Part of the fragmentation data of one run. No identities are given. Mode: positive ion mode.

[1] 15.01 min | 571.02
mz:87.13; ab:5
mz:89.15; ab:93
mz:90.15; ab:4
mz:130.21; ab:9
mz:133.22; ab:93
mz:134.22; ab:5
mz:173.54; ab:8
mz:177.29; ab:27
mz:221.36; ab:3
mz:283.46; ab:5
mz:327.53; ab:6
mz:371.60; ab:100
mz:372.60; ab:24
mz:553.98; ab:5
mz:571.02; ab:23

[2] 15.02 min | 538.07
mz:281.57; ab:32
mz:282.56; ab:100
mz:283.56; ab:22
mz:299.60; ab:38
mz:300.61; ab:10
mz:538.07; ab:33

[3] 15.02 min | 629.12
mz:86.79; ab:2
mz:87.13; ab:4
mz:87.96; ab:2
mz:89.15; ab:63
mz:97.93; ab:2
mz:112.63; ab:3
mz:117.21; ab:2
mz:130.22; ab:7
mz:131.20; ab:2
mz:133.22; ab:66
mz:134.22; ab:4
mz:136.17; ab:4
mz:137.34; ab:3
mz:173.54; ab:61
mz:177.29; ab:18
mz:210.59; ab:2
mz:221.36; ab:5
mz:283.46; ab:6
mz:344.70; ab:3
mz:404.52; ab:13
mz:415.67; ab:70
mz:416.67; ab:14
mz:516.76; ab:20
mz:517.77; ab:8
mz:585.69; ab:3
mz:612.08; ab:5
mz:629.00; ab:100
mz:629.12; ab:32

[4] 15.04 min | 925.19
mz:114.19; ab:8
mz:149.19; ab:8
mz:167.22; ab:6
mz:173.54; ab:57
mz:223.28; ab:15
mz:224.29; ab:6
mz:225.27; ab:21
mz:281.33; ab:13
mz:285.29; ab:49
mz:286.29; ab:10
mz:297.38; ab:7
mz:299.36; ab:41
mz:300.36; ab:19
mz:322.40; ab:5
mz:341.36; ab:12
mz:355.42; ab:100
mz:356.42; ab:44
mz:359.38; ab:52
mz:360.38; ab:21
mz:371.47; ab:42
mz:372.47; ab:23
mz:373.45; ab:8
mz:429.51; ab:35
mz:430.52; ab:21
mz:445.56; ab:16
mz:446.56; ab:13
mz:513.80; ab:6
mz:832.21; ab:6

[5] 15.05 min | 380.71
mz:89.15; ab:47
mz:107.18; ab:5
mz:130.21; ab:5
mz:133.22; ab:29
mz:151.25; ab:5
mz:173.54; ab:4
mz:173.55; ab:21
mz:177.29; ab:5
mz:195.32; ab:100
mz:196.32; ab:7
mz:363.67; ab:11
mz:380.71; ab:3

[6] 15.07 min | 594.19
mz:89.15; ab:4
mz:173.54; ab:21
mz:173.55; ab:5
mz:281.57; ab:4
mz:282.56; ab:12
mz:309.63; ab:32
mz:310.62; ab:100
mz:311.62; ab:20
mz:327.66; ab:27
mz:328.67; ab:6
mz:337.69; ab:4
mz:338.68; ab:13
mz:594.19; ab:44

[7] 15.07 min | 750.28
mz:86.18; ab:6
mz:87.14; ab:4
mz:87.18; ab:100
mz:88.16; ab:4
mz:88.18; ab:3
mz:97.90; ab:4
mz:111.16; ab:5
mz:125.50; ab:4
mz:128.21; ab:4
mz:173.54; ab:75
mz:185.97; ab:5
mz:201.86; ab:7
mz:205.27; ab:5
mz:307.94; ab:6
mz:310.38; ab:6
mz:375.25; ab:7
mz:722.64; ab:7
mz:750.28; ab:16

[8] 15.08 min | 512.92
mz:89.15; ab:74
mz:90.15; ab:4
mz:130.22; ab:11
mz:133.22; ab:79
mz:134.22; ab:6
mz:173.54; ab:17
mz:177.29; ab:18
mz:239.39; ab:5
mz:283.46; ab:14
mz:327.53; ab:100
mz:328.53; ab:20
mz:495.88; ab:8
mz:496.89; ab:4
mz:512.92; ab:14

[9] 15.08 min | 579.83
mz:173.54; ab:5
mz:282.56; ab:5
mz:295.60; ab:6
mz:296.59; ab:6
mz:310.62; ab:9
mz:313.63; ab:4
mz:323.66; ab:8
mz:324.65; ab:5
mz:341.69; ab:6
mz:420.65; ab:4
mz:421.66; ab:4
mz:488.71; ab:2
mz:492.70; ab:3
mz:503.70; ab:2
mz:503.74; ab:46
mz:504.75; ab:24
mz:507.78; ab:3
mz:508.78; ab:2
mz:535.80; ab:25
mz:536.81; ab:13
mz:551.81; ab:4
mz:552.82; ab:3
mz:579.83; ab:100
mz:580.00; ab:1
mz:580.12; ab:3
mz:580.16; ab:10

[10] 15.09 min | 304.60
mz:58.12; ab:14
mz:78.91; ab:1
mz:88.88; ab:2
mz:91.14; ab:37
mz:92.15; ab:2
mz:95.95; ab:1
mz:98.88; ab:1
mz:113.17; ab:2
mz:126.80; ab:1
mz:157.77; ab:2
mz:173.54; ab:10
mz:173.55; ab:6
mz:182.30; ab:4
mz:212.45; ab:20
mz:227.43; ab:2
mz:258.12; ab:2
mz:304.46; ab:6
mz:304.49; ab:7
mz:304.53; ab:4
mz:304.57; ab:2
mz:304.60; ab:100

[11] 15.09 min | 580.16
mz:173.54; ab:64
mz:282.56; ab:51
mz:283.56; ab:9
mz:295.60; ab:39
mz:296.59; ab:37
mz:296.61; ab:12
mz:297.59; ab:13
mz:310.62; ab:56
mz:311.62; ab:15
mz:313.63; ab:28
mz:323.63; ab:9
mz:323.66; ab:59
mz:324.61; ab:9
mz:324.65; ab:27
mz:324.67; ab:16
mz:341.69; ab:34
mz:342.69; ab:8
mz:503.74; ab:65
mz:504.75; ab:96
mz:508.78; ab:8
mz:535.80; ab:30
mz:536.81; ab:52
mz:552.82; ab:12
mz:579.84; ab:100
mz:580.00; ab:10
mz:580.12; ab:17
mz:580.16; ab:56
mz:580.24; ab:8

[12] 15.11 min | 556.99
mz:72.93; ab:9
mz:81.11; ab:16
mz:81.15; ab:14
mz:89.15; ab:31
mz:94.08; ab:11
mz:133.22; ab:28
mz:155.22; ab:73
mz:173.54; ab:100
mz:177.29; ab:16
mz:179.28; ab:27
mz:197.31; ab:15
mz:211.34; ab:76
mz:212.35; ab:16
mz:229.37; ab:29
mz:257.82; ab:10
mz:263.50; ab:27
mz:277.49; ab:16
mz:281.53; ab:14
mz:299.55; ab:45
mz:313.58; ab:39
mz:364.15; ab:11
mz:414.13; ab:10

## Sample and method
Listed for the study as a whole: Synechococcus, environmental samples
MS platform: Orbitrap ID-X
Study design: Interlaboratory comparison of LC-MS analysis of marine dissolved organic matter and algal extracts. Samples include algal extracts (A), a mixture (M), and dilutions/mixtures thereof, with blanks and QC mixes measured in triplicate in positive mode.
This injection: method: Orbitrap ID-X, positive mode, MS2; extract: PPL solid-phase extraction
Dataset: DOM Interlab-LCMS 2021 - lab13
Repository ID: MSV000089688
